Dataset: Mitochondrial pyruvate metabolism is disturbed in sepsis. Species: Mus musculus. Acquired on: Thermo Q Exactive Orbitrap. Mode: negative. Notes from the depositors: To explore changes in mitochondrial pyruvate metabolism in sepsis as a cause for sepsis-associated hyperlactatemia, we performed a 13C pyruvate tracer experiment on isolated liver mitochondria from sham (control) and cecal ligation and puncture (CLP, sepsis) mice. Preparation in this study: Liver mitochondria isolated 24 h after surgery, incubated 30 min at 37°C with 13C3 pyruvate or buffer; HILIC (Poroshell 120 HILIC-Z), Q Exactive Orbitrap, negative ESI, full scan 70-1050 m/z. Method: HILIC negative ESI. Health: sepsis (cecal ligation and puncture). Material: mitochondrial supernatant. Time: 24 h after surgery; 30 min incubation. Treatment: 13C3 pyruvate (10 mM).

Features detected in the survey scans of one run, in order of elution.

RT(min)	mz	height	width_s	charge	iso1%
8.74	191.947	1.2e6	20	-	-
8.74	175.962	8.1e5	146	-	-
8.74	220.976	6.5e5	49	-	-
8.74	263.968	6.4e5	31	-	-
8.74	203.023	5.7e5	81	-	-
8.74	199.059	5.5e5	34	-	-
8.74	213.038	5.3e5	34	-	-
8.74	232.996	5.2e5	48	-	-
8.74	301.980	5.2e5	34	-	-
8.74	191.984	4.9e5	77	-	-
8.74	393.962	4.4e5	162	-	-
8.74	205.963	4.2e5	38	-	-
8.74	295.910	4.1e5	93	-	-
8.74	202.949	3.5e5	29	-	-
8.74	264.965	3.4e5	45	-	-
8.75	238.968	2.9e6	172	-	-
8.75	153.056	1.4e6	77	-	-
8.75	279.001	5.0e5	51	-	-
8.75	320.950	4.3e5	31	-	-
8.75	239.945	4.1e5	38	-	-
8.75	195.934	3.5e5	31	-	-
8.76	218.980	1.8e6	37	-	-
8.76	368.152	1.2e6	8	-	-
8.76	240.968	7.2e5	159	-	-
8.76	411.934	5.8e5	158	-	-
8.76	291.988	4.8e5	72	-	-
8.76	192.955	4.2e5	60	-	-
8.76	91.921	3.1e5	157	-	-
8.77	199.028	4.4e5	51	-	-
8.80	127.001	4.8e6	261	1	4
8.81	318.227	4.7e6	73	1	17
8.82	304.212	1.1e6	6	1	16
8.82	153.924	3.9e5	8	-	-
8.82	197.913	3.3e5	9	-	-
8.83	323.227	3.2e5	10	-	-
8.84	294.183	1.3e6	8	1	16
8.84	324.166	4.2e5	6	-	-
8.85	210.931	4.6e6	8	-	-
8.85	127.874	1.6e6	5	-	-
8.85	270.139	1.5e6	6	1	14
8.85	197.808	1.4e6	3	-	-
8.85	195.811	1.1e6	3	-	-
8.85	214.924	8.3e5	7	-	-
8.85	92.928	8.0e5	6	-	-
8.85	212.928	7.3e5	8	-	-
8.85	199.805	6.7e5	3	-	-
8.85	164.839	6.4e5	4	-	-
8.85	94.925	6.2e5	6	-	-
8.85	322.169	6.0e5	6	-	-
8.85	257.818	4.7e5	4	-	-
8.85	300.138	4.0e5	10	-	-
8.85	131.866	3.8e5	4	-	-
8.85	192.958	3.7e5	7	-	-
8.85	188.882	3.0e5	5	-	-
8.86	187.885	4.3e6	6	-	-
8.86	189.882	2.8e6	6	-	-
8.86	165.837	2.5e6	6	-	-
8.86	163.840	2.4e6	6	-	-
8.86	134.895	1.7e6	5	-	-
8.86	212.926	1.2e6	8	-	-
8.86	232.087	1.2e6	6	-	-
8.86	128.871	1.1e6	6	-	-
8.86	186.887	1.0e6	5	-	-
8.86	70.946	9.6e5	5	-	-
8.86	129.871	9.5e5	5	-	-
8.86	72.943	9.4e5	5	-	-
8.86	272.154	8.9e5	5	-	-
8.86	234.084	7.9e5	6	-	-
8.86	167.834	7.7e5	5	-	-
8.86	130.868	7.2e5	6	-	-
8.86	162.842	7.1e5	4	-	-
8.86	274.151	5.7e5	5	-	-
8.86	188.884	5.6e5	5	-	-
8.86	124.895	5.4e5	7	-	-
8.86	125.892	5.0e5	26	-	-
8.86	129.869	4.9e5	5	-	-
8.86	191.879	4.2e5	6	-	-
8.86	136.892	4.1e5	5	-	-
8.86	153.869	3.4e5	5	-	-
8.86	224.069	3.4e5	9	-	-
8.86	160.861	3.1e5	5	-	-
8.87	211.929	7.9e6	16	1	4
8.87	130.957	1.2e6	8	-	-
8.87	184.905	7.8e5	13	-	-
8.87	215.032	4.4e5	9	-	-
8.87	197.022	3.8e5	10	-	-
8.88	118.969	8.6e5	9	-	-
8.88	132.954	4.7e5	7	-	-
8.88	330.131	4.3e5	8	-	-
8.88	196.111	3.1e5	5	-	-
8.89	194.095	1.5e6	12	1	10
8.89	298.141	1.3e6	9	1	13
8.89	321.230	9.1e5	12	-	-
8.89	310.105	6.3e5	9	-	-
8.89	294.110	3.8e5	9	-	-
8.90	116.972	2.5e6	9	-	-
8.90	293.931	1.8e6	34	-	-
8.90	210.090	1.1e6	9	-	-
8.90	160.999	7.0e5	8	-	-
8.90	292.095	5.2e5	10	-	-
8.90	292.933	4.6e5	9	-	-
8.90	212.087	3.8e5	18	-	-
8.91	295.928	6.0e5	25	-	-
8.94	99.009	1.5e6	3	-	-
8.94	72.993	1.4e6	81	-	-
8.94	122.907	7.7e5	28	-	-
8.94	154.996	5.1e5	68	-	-
8.94	169.051	3.9e5	94	-	-
8.95	219.978	9.2e5	27	-	-
8.95	346.294	6.5e5	69	1	22
8.96	140.917	5.3e5	25	-	-
8.98	204.965	1.0e6	14	-	-
8.98	338.141	7.0e5	65	-	-
8.98	213.908	5.7e5	34	-	-
9.00	233.994	4.8e5	42	-	-
9.00	399.978	7.8e5	36	-	-
9.01	92.035	2.3e6	16	-	-
9.01	205.963	9.6e5	14	-	-
9.01	301.130	3.1e5	63	-	-
9.02	206.960	4.0e5	14	-	-
9.03	156.005	3.6e5	65	-	-
9.04	139.080	2.8e6	12	-	-
9.04	173.045	3.8e5	70	-	-
9.05	171.027	2.9e6	17	-	-
9.05	199.022	7.9e5	56	-	-
9.05	215.053	5.3e5	17	-	-
9.05	132.030	3.9e5	103	-	-
9.05	185.012	3.6e5	16	-	-
9.05	138.074	3.2e5	12	-	-
9.07	169.050	4.5e5	7	-	-
9.07	174.002	3.3e5	18	-	-
9.08	128.035	2.8e6	67	-	-
9.08	146.046	1.7e6	109	-	-
9.08	201.038	5.8e5	29	-	-
9.09	171.020	3.5e5	165	-	-
9.10	147.020	1.0e6	479	-	-
9.11	94.030	2.6e6	1143	-	-
9.11	99.009	1.9e6	98	-	-
9.11	162.020	1.0e6	200	-	-
9.11	118.030	8.4e5	247	-	-
9.11	123.009	4.8e5	73	-	-
9.11	174.019	4.6e5	216	-	-
9.11	112.004	4.5e5	34	-	-
9.11	119.025	4.3e5	211	-	-
9.11	163.004	4.2e5	12	-	-
9.11	144.045	3.3e5	10	-	-
9.11	124.004	3.3e5	8	-	-
9.15	119.035	5.6e6	65	-	-
9.15	300.126	2.5e6	66	-	-
9.16	169.051	4.5e5	5	-	-
9.18	101.024	8.2e6	62	-	-
9.18	130.944	7.4e6	23	-	-
9.18	75.009	7.3e6	49	-	-
9.18	141.014	3.2e5	69	-	-
9.19	117.056	5.1e6	18	-	-
9.19	305.022	7.4e5	62	-	-
9.19	199.028	4.9e5	35	-	-
9.20	78.959	1.1e6	71	-	-
9.21	141.015	1.3e6	3	-	-
9.22	89.024	8.6e6	47	-	-
9.22	401.129	1.2e6	65	-	-
9.22	267.045	5.0e5	64	-	-
9.23	264.108	8.4e5	15	-	-
9.23	188.129	4.1e5	139	-	-
9.25	145.062	1.3e6	70	-	-
9.28	232.118	3.4e5	67	-	-
9.31	130.944	8.0e6	8	-	-
9.31	178.973	1.1e6	61	-	-
9.31	345.274	7.4e5	62	-	-
9.31	100.040	5.1e5	74	-	-
9.32	96.970	6.4e6	74	-	-
9.33	86.061	7.3e5	65	-	-
9.33	180.067	3.1e5	66	-	-
9.34	146.966	3.7e5	6	-	-
9.36	256.118	5.4e5	67	-	-
9.38	236.971	9.2e6	35	-	-
9.38	302.232	1.9e6	69	-	-
9.38	105.047	3.7e5	5	-	-
9.39	94.981	3.8e6	65	-	-
9.39	234.134	1.6e6	68	-	-
9.39	130.087	6.3e5	69	-	-
9.39	146.966	3.5e5	3	-	-
9.40	223.019	2.8e6	64	-	-
9.40	111.009	1.2e6	500	-	-
9.40	110.025	5.2e5	86	-	-
9.40	143.021	3.9e5	66	-	-
9.41	117.056	6.1e6	50	1	6
9.41	117.929	4.7e6	53	-	-
9.41	174.113	1.8e6	76	-	-
9.41	162.893	1.6e6	73	-	-
9.41	159.894	1.1e6	71	-	-
9.41	199.059	7.8e5	48	-	-
9.41	200.093	5.6e5	71	-	-
9.41	201.904	5.5e5	66	-	-
9.41	202.903	5.4e5	68	-	-
9.41	164.072	4.0e5	73	-	-
9.41	173.104	3.8e5	70	-	-
9.41	220.898	3.3e5	67	-	-
9.41	341.107	3.2e5	64	-	-
9.42	161.894	5.8e5	73	-	-
9.42	236.992	3.8e5	62	-	-
9.47	157.012	1.1e6	63	-	-
9.47	139.038	1.0e6	60	-	-
9.47	198.077	4.7e5	69	-	-
9.48	237.871	6.0e5	66	-	-
9.48	105.047	5.8e5	6	-	-
9.51	107.053	5.9e5	16	-	-
9.51	191.020	3.8e5	74	-	-
9.52	169.062	8.4e5	190	-	-
9.53	263.968	4.6e5	64	-	-
9.53	152.072	3.6e5	68	-	-
9.53	303.236	3.5e5	68	-	-
9.54	188.093	1.6e6	80	-	-
9.55	105.047	5.2e5	6	-	-
9.55	92.975	4.5e5	73	-	-
9.56	123.028	3.8e5	85	-	-
9.57	118.927	1.2e6	72	-	-
9.57	136.040	9.4e5	448	-	-
9.57	149.024	4.0e5	99	-	-
9.58	113.024	2.4e6	96	-	-
9.58	167.033	3.6e5	48	-	-
9.59	258.134	4.4e5	69	-	-
9.60	128.950	5.3e5	68	-	-
9.60	242.872	3.8e5	65	-	-
9.61	100.004	6.2e5	236	-	-
9.63	108.996	8.7e5	64	-	-
9.63	105.019	7.4e5	185	-	-
9.63	130.051	5.5e5	191	-	-
9.64	75.009	9.1e6	103	1	3
9.64	119.035	6.0e6	59	-	-
9.64	185.007	4.8e5	59	-	-
9.65	147.030	5.6e5	82	-	-
9.65	169.051	5.0e5	57	-	-
9.66	143.991	1.9e6	58	-	-
9.66	88.012	9.4e5	57	-	-
9.67	125.024	4.7e5	12	-	-
9.67	186.046	3.7e5	63	-	-
9.67	118.933	3.4e5	68	-	-
9.68	198.905	4.7e5	68	-	-
9.68	127.015	3.8e5	73	-	-
9.69	122.025	5.5e6	159	-	-
9.71	213.038	1.3e6	57	-	-
9.71	274.129	8.1e5	63	-	-
9.72	183.027	7.0e5	62	-	-
9.72	109.029	4.0e5	81	-	-
9.74	234.872	6.1e5	64	-	-
9.75	117.919	6.4e5	73	-	-
9.76	171.986	1.3e6	38	-	-
9.76	269.087	3.2e5	67	-	-
9.77	169.017	8.5e5	65	-	-
9.77	158.893	5.8e5	69	-	-
9.77	232.978	3.9e5	48	-	-
9.78	251.014	6.9e5	56	-	-
9.78	144.967	5.0e5	56	-	-
9.79	240.870	9.4e5	66	-	-
9.80	185.043	5.0e6	46	-	-
9.80	172.958	2.0e6	59	-	-
9.80	171.030	1.1e6	71	-	-
9.80	161.914	1.1e6	46	-	-
9.80	238.869	6.8e5	65	-	-
9.80	324.176	3.8e5	39	-	-
9.80	349.196	3.6e5	38	-	-
9.81	239.871	3.7e5	61	-	-
9.81	186.150	3.3e5	68	-	-
9.81	116.926	3.1e5	69	-	-
9.82	197.006	1.3e6	39	-	-
9.82	229.069	3.5e5	23	-	-
9.83	169.012	5.0e6	57	-	-
9.83	353.160	3.3e5	16	-	-
9.84	160.893	1.0e6	75	-	-
9.84	164.895	5.6e5	72	-	-
9.86	214.181	9.5e5	45	-	-
9.86	154.947	4.2e5	50	-	-
9.86	236.870	3.6e5	66	-	-
9.86	390.230	3.5e5	27	-	-
9.87	156.895	9.1e5	73	-	-
9.90	182.996	4.2e5	53	-	-
9.91	105.038	4.4e5	12	-	-
9.92	230.176	4.0e5	50	-	-
9.92	201.957	3.7e5	76	-	-
9.93	204.904	7.3e5	73	-	-
9.93	137.024	6.3e5	205	-	-
9.98	282.019	3.9e5	9	-	-
9.98	202.032	3.2e5	10	-	-
9.99	216.048	2.3e6	10	-	-
9.99	254.024	1.1e6	12	-	-
9.99	214.032	3.5e5	11	-	-
10.01	200.017	6.0e6	11	1	4
10.01	188.017	8.1e5	35	-	-
10.01	170.043	6.5e5	10	-	-
10.01	164.002	5.6e5	15	-	-
10.01	325.187	4.0e5	14	-	-
10.01	149.974	3.6e5	16	-	-
10.02	266.978	1.1e6	18	-	-
10.02	147.977	1.1e6	16	-	-
10.02	377.227	7.0e5	12	-	-
10.02	209.977	6.5e5	40	-	-
10.02	232.030	5.2e5	14	-	-
10.02	348.980	3.3e5	11	-	-
10.03	285.029	1.1e6	13	-	-
10.03	267.975	6.5e5	18	-	-
10.03	248.007	5.0e5	15	-	-
10.03	158.006	4.8e5	14	-	-
10.03	186.001	4.2e5	13	-	-
10.04	313.023	5.2e5	9	-	-
10.05	349.232	8.6e5	15	-	-
10.05	432.134	6.1e5	18	-	-
10.05	265.980	1.6e6	18	-	-
10.05	365.154	7.1e5	22	-	-
10.05	205.959	5.2e5	16	-	-
10.06	186.006	2.4e6	38	-	-
10.06	273.938	3.1e5	10	-	-
10.08	432.269	6.4e5	30	-	-
10.08	347.143	3.3e5	40	-	-
10.09	316.033	2.8e6	32	-	-
10.09	296.984	1.3e6	27	-	-
10.09	187.996	8.3e5	34	-	-
10.09	270.081	5.3e5	37	-	-
10.09	263.034	3.8e5	33	-	-
10.09	144.027	3.5e5	38	-	-
10.10	297.982	8.5e5	30	-	-
10.12	147.030	4.0e5	5	-	-
10.12	279.118	3.5e5	36	-	-
10.13	381.240	8.7e5	28	-	-
10.13	298.980	4.7e5	29	-	-
10.14	204.967	5.0e5	26	-	-
10.14	408.305	3.1e5	18	-	-
10.15	202.023	3.0e6	28	-	-
10.15	219.000	8.5e5	30	-	-
10.15	252.071	3.5e5	35	-	-
10.15	379.233	3.5e5	28	-	-
10.15	144.006	3.3e5	21	-	-
10.16	380.237	6.6e6	28	-	-
10.16	328.987	1.1e6	25	-	-
10.19	327.989	1.0e6	24	-	-
10.19	398.248	3.4e5	22	-	-
10.21	203.022	3.6e5	29	-	-
10.23	329.984	3.8e5	24	-	-
10.23	283.263	3.5e5	159	-	-
10.23	233.908	3.2e5	28	-	-
10.25	147.030	3.9e5	5	-	-
10.28	119.035	5.1e6	7	-	-
10.28	199.055	2.2e6	16	-	-
10.28	189.944	6.3e5	22	-	-
10.28	134.895	5.1e5	20	-	-
10.28	221.037	4.1e5	25	-	-
10.28	108.029	9.6e6	19	-	-
10.28	364.242	6.6e5	30	-	-
10.28	205.031	6.5e5	31	-	-
10.28	217.066	4.4e5	16	-	-
10.28	294.039	4.0e5	21	-	-
10.29	231.081	5.1e5	15	-	-
10.30	147.030	4.4e5	4	-	-
10.32	235.908	3.7e5	29	-	-
10.35	181.045	3.0e6	19	-	-
10.35	122.045	2.6e6	27	-	-
10.35	146.966	1.9e6	21	-	-
10.35	184.007	3.9e5	189	-	-
10.35	138.020	3.4e5	144	-	-
10.38	147.030	4.8e5	3	-	-
10.39	119.035	5.0e6	6	-	-
10.40	203.023	3.2e5	22	-	-
10.41	428.238	4.0e5	28	-	-
10.43	249.144	6.6e5	36	-	-
10.44	265.139	1.1e6	36	-	-
10.46	349.159	4.9e5	38	-	-
10.46	90.041	4.2e5	10	-	-
10.46	89.997	3.9e5	10	-	-
10.47	90.022	6.0e5	10	-	-
10.47	203.032	3.1e5	9	-	-
10.48	90.021	2.0e6	10	-	-
10.48	138.067	9.9e5	16	-	-
10.50	89.016	9.7e6	10	1	6
10.50	285.029	8.5e5	14	-	-
10.53	313.024	4.2e5	11	-	-
10.54	119.035	5.4e6	31	-	-
10.54	352.206	7.6e5	42	-	-
10.55	200.017	6.8e6	13	1	4
10.55	174.996	4.7e6	24	-	-
10.55	216.048	2.0e6	13	-	-
10.55	421.235	4.2e5	13	-	-
10.55	198.905	3.8e5	85	-	-
10.56	254.024	8.7e5	14	-	-
10.56	188.017	5.7e5	40	-	-
10.56	377.227	4.9e5	14	-	-
10.56	158.006	4.2e5	14	-	-
10.57	170.043	6.5e5	12	-	-
10.58	202.025	5.4e5	3	-	-
10.58	214.032	3.7e5	13	-	-
10.60	282.019	3.3e5	12	-	-
10.64	171.030	5.9e5	104	-	-
10.64	319.230	3.1e5	74	-	-
10.65	201.904	3.8e5	73	-	-
10.66	234.975	4.3e6	49	-	-
10.67	217.003	1.0e6	42	-	-
10.67	208.950	3.5e5	44	-	-
10.68	114.934	1.4e6	238	-	-
10.68	146.046	9.9e5	82	-	-
10.69	155.002	8.6e6	13	-	-
10.69	117.929	3.1e6	542	-	-
